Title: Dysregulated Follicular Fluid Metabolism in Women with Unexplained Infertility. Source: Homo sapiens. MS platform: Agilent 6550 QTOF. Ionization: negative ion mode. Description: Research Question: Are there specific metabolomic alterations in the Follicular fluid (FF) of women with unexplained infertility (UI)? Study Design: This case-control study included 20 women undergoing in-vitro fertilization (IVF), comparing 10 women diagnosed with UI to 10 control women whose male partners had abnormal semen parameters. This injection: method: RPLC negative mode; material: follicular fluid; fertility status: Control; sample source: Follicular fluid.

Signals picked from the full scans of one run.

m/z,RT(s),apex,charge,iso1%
156.8645,912,1.8e3,-,-
206.9873,915,2.3e3,-,-
919.0182,923,2.3e3,-,-
418.0691,923,1.2e3,-,-
831.0136,926,2.3e3,-,-
987.0235,928,2.0e3,-,-
863.0162,933,2.5e3,-,-
196.9994,936,2.5e3,-,-
881.0172,939,2.2e3,-,-
133.8853,939,1.0e3,-,-
223.0179,944,1.4e3,-,-
326.7535,944,1.1e3,-,-
967.0223,949,1.9e3,-,-
321.2063,949,9.4e2,-,-
206.9942,952,2.3e3,-,-
977.0227,952,2.0e3,-,-
326.7548,954,1.4e3,-,-
120.9895,954,1.3e3,-,-
935.0211,957,2.2e3,-,-
326.0206,963,1.5e3,-,-
185.0000,963,1.4e3,-,-
554.5693,963,9.0e2,-,-
438.6529,966,1.0e3,-,-
379.0770,969,1.5e3,-,-
328.7536,969,1.0e3,-,-
999.0210,973,1.6e3,-,-
208.8427,973,1.2e3,-,-
138.9189,975,1.8e3,-,-
799.0144,976,2.5e3,-,-
191.0135,976,1.3e3,-,-
145.0051,976,1.1e3,-,-
322.7360,979,1.7e3,-,-
318.7382,979,1.3e3,-,-
835.0169,983,2.5e3,-,-
945.0257,985,2.2e3,-,-
184.9827,985,2.0e3,-,-
969.0212,986,1.8e3,-,-
949.0199,986,1.7e3,-,-
418.0704,986,1.2e3,-,-
323.1032,990,2.5e3,-,-
474.2810,990,2.0e3,-,-
939.0095,990,2.0e3,-,-
321.2066,990,1.9e3,-,-
981.0208,990,1.8e3,-,-
383.1387,994,2.4e3,-,-
369.1232,994,2.3e3,-,-
397.2231,994,2.1e3,-,-
158.9862,994,1.9e3,-,-
157.8609,997,2.4e3,-,-
165.8349,997,2.1e3,-,-
240.7861,997,2.1e3,-,-
143.8853,997,1.9e3,-,-
112.9842,997,1.8e3,-,-
314.7221,997,1.8e3,-,-
316.7184,997,1.7e3,-,-
140.9160,999,1.9e3,-,-
230.8792,999,1.7e3,-,-
202.8249,999,1.0e3,-,-
844.5545,1003,1.2e3,-,-
226.9903,1005,1.7e3,-,-
609.0113,1005,1.6e3,-,-
795.5305,1005,1.2e3,-,-
737.5287,1006,1.8e3,1,46
779.0178,1006,1.1e3,-,-
821.5549,1008,1.3e3,-,-
185.0021,1008,8.3e2,-,-
817.5280,1008,8.0e2,-,-
162.0169,1014,9.6e2,-,-
377.2523,1015,7.6e2,-,-
171.0174,1015,5.8e2,-,-
230.8809,1015,5.1e2,-,-
167.8335,1015,4.3e2,-,-
506.3182,1016,2.3e3,1,36
110.9057,1016,1.6e3,-,-
262.9934,1016,1.2e3,-,-
256.9954,1016,9.7e2,-,-
640.1963,1016,7.8e2,-,-
266.7874,1016,6.8e2,-,-
128.0329,1016,6.1e2,-,-
588.2538,1019,2.3e3,1,23
158.8904,1019,1.7e3,-,-
528.2958,1019,1.5e3,-,-
255.2288,1019,1.3e3,-,-
198.9983,1019,8.6e2,-,-
612.2545,1019,7.6e2,-,-
478.2890,1019,6.6e2,-,-
154.0600,1019,6.6e2,-,-
502.2664,1019,6.6e2,-,-
614.2560,1019,6.4e2,-,-
212.9912,1022,6.4e2,-,-
110.9031,1024,1.3e3,-,-
118.0275,1024,7.5e2,-,-
190.9895,1024,7.0e2,-,-
411.0031,1024,5.8e2,-,-
173.8362,1025,1.3e3,-,-
481.0100,1025,4.4e2,-,-
276.9914,1026,8.3e2,-,-
178.8289,1026,5.0e2,-,-
382.9960,1027,6.6e2,-,-
376.9790,1027,5.4e2,-,-
466.9924,1027,5.0e2,-,-
218.9868,1028,7.3e2,-,-
332.9982,1028,4.9e2,-,-
371.0048,1028,4.8e2,-,-
158.9865,1028,4.2e2,-,-
223.8449,1029,1.0e3,-,-
143.8639,1029,5.6e2,-,-
468.9926,1029,3.4e2,-,-
202.9933,1030,6.8e2,-,-
191.0128,1030,6.0e2,-,-
231.0030,1030,5.3e2,-,-
136.9996,1030,3.3e2,-,-
354.9973,1031,6.7e2,-,-
230.0587,1031,5.3e2,-,-
206.9870,1031,5.3e2,-,-
263.8495,1031,5.2e2,-,-
110.9057,1033,1.1e3,-,-
257.8164,1033,1.0e3,-,-
179.8387,1033,7.8e2,-,-
166.9203,1033,3.9e2,-,-
202.9239,1034,5.8e2,-,-
202.8015,1034,5.7e2,-,-
137.0235,1034,4.3e2,-,-
169.8327,1034,3.5e2,-,-
144.9888,1035,4.1e2,-,-
304.9962,1036,4.9e2,-,-
229.0073,1036,4.1e2,-,-
278.9858,1036,3.9e2,-,-
198.9512,1037,7.5e2,-,-
183.0031,1037,4.8e2,-,-
265.8448,1037,3.7e2,-,-
244.9832,1038,5.2e2,-,-
262.9887,1038,4.8e2,-,-
378.9949,1038,3.8e2,-,-
136.8604,1039,1.3e3,-,-
226.9934,1039,5.6e2,-,-
228.9892,1039,5.0e2,-,-
174.9980,1039,4.9e2,-,-
299.0140,1039,3.5e2,-,-
139.9524,1040,5.6e2,-,-
314.9909,1040,5.0e2,-,-
230.7985,1040,3.4e2,-,-
194.9847,1041,5.4e2,-,-
318.9838,1041,4.5e2,-,-
204.9216,1041,3.0e2,-,-
156.9191,1042,1.6e3,-,-
131.9345,1042,1.1e3,-,-
252.9921,1042,5.3e2,-,-
196.8899,1042,4.8e2,-,-
406.8945,1042,4.7e2,-,-
186.9521,1042,4.3e2,-,-
212.8548,1042,3.6e2,-,-
133.9310,1043,9.2e2,-,-
158.9162,1045,2.4e3,-,-
176.9225,1045,2.4e3,-,-
226.8636,1045,1.6e3,-,-
178.9216,1045,1.1e3,-,-
194.8892,1045,1.1e3,-,-
154.9873,1045,6.2e2,-,-
220.8489,1045,5.7e2,-,-
238.8940,1045,4.0e2,-,-
140.9489,1046,2.5e3,-,-
228.8616,1046,2.0e3,-,-
190.8883,1046,1.9e3,-,-
184.8732,1046,8.6e2,-,-
220.9795,1046,6.0e2,-,-
202.9190,1046,5.8e2,-,-
192.9845,1046,4.9e2,-,-
202.9919,1046,4.7e2,-,-
186.9144,1046,4.1e2,-,-
167.8310,1046,3.9e2,-,-
148.8881,1047,2.0e3,-,-
192.8893,1047,1.8e3,-,-
180.8725,1047,4.6e2,-,-
155.9211,1047,4.5e2,-,-
166.9469,1047,3.9e2,-,-
264.9882,1047,3.7e2,-,-
178.8805,1048,1.3e3,-,-
180.8780,1048,6.3e2,-,-
314.8759,1048,6.2e2,-,-
225.8422,1048,5.9e2,-,-
202.9606,1048,4.5e2,-,-
171.0171,1048,3.3e2,-,-
210.8952,1049,2.3e3,-,-
168.8429,1049,1.4e3,-,-
176.8839,1049,1.3e3,-,-
136.9110,1049,9.1e2,-,-
116.9482,1049,7.4e2,-,-
140.9173,1049,7.2e2,-,-
122.8916,1049,6.8e2,-,-
168.9455,1050,1.4e3,-,-
187.8690,1050,1.0e3,-,-
200.9197,1050,9.6e2,-,-
230.8586,1050,7.2e2,-,-
194.9254,1051,1.8e3,-,-
212.8920,1051,1.1e3,-,-
182.9514,1051,8.3e2,-,-
114.9522,1051,8.1e2,-,-
205.8351,1051,7.1e2,-,-
216.9186,1051,5.2e2,-,-
208.9328,1051,5.0e2,-,-
278.9396,1051,2.7e2,-,-
170.9422,1052,1.7e3,-,-
232.9307,1052,8.0e2,-,-
194.8918,1052,7.3e2,-,-
230.9522,1052,5.8e2,-,-
125.8711,1052,5.7e2,-,-
178.8323,1052,4.9e2,-,-
122.9824,1052,4.2e2,-,-
209.8307,1052,3.1e2,-,-
176.9165,1053,1.5e3,-,-
220.9237,1053,1.3e3,-,-
223.8424,1053,1.2e3,-,-
179.8397,1053,7.1e2,-,-
198.9531,1053,4.5e2,-,-
202.7978,1053,4.4e2,-,-
246.9192,1053,4.1e2,-,-
296.9450,1053,3.1e2,-,-
144.9438,1054,1.5e3,-,-
218.9271,1054,1.4e3,-,-
223.8384,1054,1.1e3,-,-
200.9162,1054,1.0e3,-,-
254.9353,1054,9.9e2,-,-
238.8906,1054,6.1e2,-,-
186.8723,1054,5.0e2,-,-
138.9419,1054,5.0e2,-,-
193.9298,1054,3.4e2,-,-
314.8713,1055,7.3e2,-,-
264.7794,1055,4.7e2,-,-
310.8785,1055,3.9e2,-,-
154.9565,1057,1.3e3,-,-
152.9758,1057,1.1e3,-,-
214.9224,1057,6.3e2,-,-
236.9316,1058,4.6e2,-,-
260.7823,1058,3.9e2,-,-
266.7900,1058,3.5e2,-,-
286.8739,1058,3.4e2,-,-
270.9046,1059,2.0e3,-,-
268.9069,1059,7.6e2,-,-
234.9288,1060,2.1e3,-,-
252.9387,1060,1.4e3,-,-
202.9583,1060,7.7e2,-,-
180.9875,1060,6.9e2,-,-
250.8917,1061,5.4e2,-,-
158.9490,1062,1.2e3,-,-
222.9216,1062,5.3e2,-,-
236.8948,1063,8.0e2,-,-
312.8773,1063,6.6e2,-,-
202.9163,1063,3.8e2,-,-
184.9478,1064,1.1e3,-,-
182.9521,1064,9.6e2,-,-
208.8994,1065,1.9e3,-,-
258.8172,1066,3.7e2,-,-
346.8836,1067,6.1e2,-,-
208.9294,1067,6.1e2,-,-
188.9792,1067,5.9e2,-,-
220.9782,1067,4.5e2,-,-
232.9272,1069,6.9e2,-,-
331.9149,1070,5.7e2,-,-
164.9247,1070,4.4e2,-,-
176.9088,1071,9.7e2,-,-
214.9218,1071,4.7e2,-,-
332.9135,1072,5.0e2,-,-
222.8393,1072,4.6e2,-,-
136.9114,1072,4.1e2,-,-
118.0281,1072,3.9e2,-,-
154.9548,1073,1.2e3,-,-
192.8844,1073,1.0e3,-,-
184.9446,1073,6.8e2,-,-
180.9738,1073,5.7e2,-,-
256.8195,1073,4.6e2,-,-
348.8847,1073,4.1e2,-,-
238.9752,1073,4.0e2,-,-
207.8330,1074,7.6e2,-,-
170.9842,1074,6.1e2,-,-
154.9895,1074,4.7e2,-,-
220.9830,1074,4.2e2,-,-
268.7953,1074,3.8e2,-,-
177.8425,1075,6.0e2,-,-
179.8368,1075,3.8e2,-,-
223.8395,1076,7.9e2,-,-
159.8418,1076,5.5e2,-,-
230.8397,1076,3.6e2,-,-
216.9174,1077,8.0e2,-,-
268.9098,1077,6.0e2,-,-
250.8908,1078,5.0e2,-,-
179.8386,1078,4.7e2,-,-
190.8858,1078,4.6e2,-,-
180.9877,1079,6.7e2,-,-
217.8453,1079,5.0e2,-,-
192.9847,1081,5.9e2,-,-
264.7806,1081,4.5e2,-,-
132.8839,1082,1.5e3,-,-
170.8803,1082,1.1e3,-,-
154.9889,1082,4.0e2,-,-
258.7623,1082,3.9e2,-,-
184.9475,1083,8.1e2,-,-
254.7667,1085,5.5e2,-,-
258.8164,1085,4.6e2,-,-
143.8644,1085,3.7e2,-,-
127.8675,1085,3.1e2,-,-
138.9189,1088,7.8e2,-,-
177.8426,1088,5.3e2,-,-
164.9215,1088,4.4e2,-,-
280.9368,1088,3.6e2,-,-
202.8001,1089,5.4e2,-,-
258.8135,1089,3.9e2,-,-
150.8816,1090,8.3e2,-,-
312.8771,1090,6.9e2,-,-
170.9403,1090,6.5e2,-,-
212.8566,1090,3.6e2,-,-
220.9241,1091,9.6e2,-,-
210.9271,1091,4.9e2,-,-
141.8850,1094,1.0e3,-,-
223.8342,1094,7.4e2,-,-
172.8784,1094,5.6e2,-,-
204.8227,1094,3.5e2,-,-
268.7973,1094,2.8e2,-,-
164.9247,1095,5.2e2,-,-
204.9876,1095,3.0e2,-,-
159.8446,1096,5.7e2,-,-
346.8856,1098,8.1e2,-,-
154.9500,1098,6.2e2,-,-
266.7984,1098,3.2e2,-,-
135.8936,1098,2.3e2,-,-
234.9278,1099,1.5e3,-,-
228.8405,1099,5.8e2,-,-
280.9335,1099,4.5e2,-,-
186.9955,1100,3.0e2,-,-
220.8429,1101,7.3e2,-,-
168.8396,1101,5.2e2,-,-
112.9026,1101,4.5e2,-,-
253.8203,1102,3.2e2,-,-
331.9182,1104,5.0e2,-,-
158.9191,1105,7.7e2,-,-
159.8417,1106,5.6e2,-,-
115.9186,1106,5.2e2,-,-
177.8385,1106,4.9e2,-,-
332.9138,1106,4.3e2,-,-
176.9121,1107,8.2e2,-,-
217.8470,1107,6.5e2,-,-
126.9016,1107,4.6e2,-,-
204.9872,1107,4.2e2,-,-
210.9288,1107,3.6e2,-,-
258.7600,1108,6.0e2,-,-
162.9978,1110,3.8e2,-,-
214.9230,1110,3.8e2,-,-
132.8666,1112,1.8e3,-,-
116.9503,1112,3.3e2,-,-
112.9039,1113,6.0e2,-,-
118.0272,1113,5.8e2,-,-
264.7818,1113,4.8e2,-,-
216.9163,1113,4.7e2,-,-
182.9518,1113,3.8e2,-,-
172.9556,1116,4.8e2,-,-
164.9259,1116,4.3e2,-,-
176.9151,1117,7.5e2,-,-
254.7661,1117,5.7e2,-,-
168.9459,1117,4.6e2,-,-
129.8907,1118,6.5e2,-,-
154.9510,1119,6.3e2,-,-
175.8366,1119,5.5e2,-,-
180.9872,1119,5.4e2,-,-
266.7938,1119,5.1e2,-,-
216.9207,1119,4.7e2,-,-
230.8514,1119,4.0e2,-,-
180.9831,1120,5.0e2,-,-
268.7972,1120,4.6e2,-,-
168.8355,1121,5.5e2,-,-
122.8918,1121,5.3e2,-,-
192.8835,1122,8.0e2,-,-
158.9195,1122,6.5e2,-,-
220.8391,1122,5.9e2,-,-
200.9172,1122,5.2e2,-,-
202.9536,1122,3.4e2,-,-
259.8121,1123,1.7e3,-,-
210.8954,1123,1.1e3,-,-
346.8859,1123,8.3e2,-,-
204.8227,1123,3.6e2,-,-
170.8439,1124,6.8e2,-,-
125.8702,1124,4.6e2,-,-
222.8410,1124,3.9e2,-,-
186.8705,1124,3.0e2,-,-
150.8586,1125,1.1e3,-,-
208.8985,1125,7.9e2,-,-
190.8893,1125,4.8e2,-,-
176.8329,1126,1.6e3,-,-
198.9518,1126,3.5e2,-,-
168.8308,1128,6.3e2,-,-
331.9130,1128,5.9e2,-,-
217.8493,1128,5.1e2,-,-
162.0170,1128,5.0e2,-,-
280.9346,1128,3.4e2,-,-
110.9074,1129,8.8e2,-,-
116.9487,1129,4.0e2,-,-
270.9044,1130,1.6e3,-,-
218.9257,1130,5.3e2,-,-
152.9767,1130,4.6e2,-,-
348.8834,1130,4.3e2,-,-
115.9182,1130,3.9e2,-,-
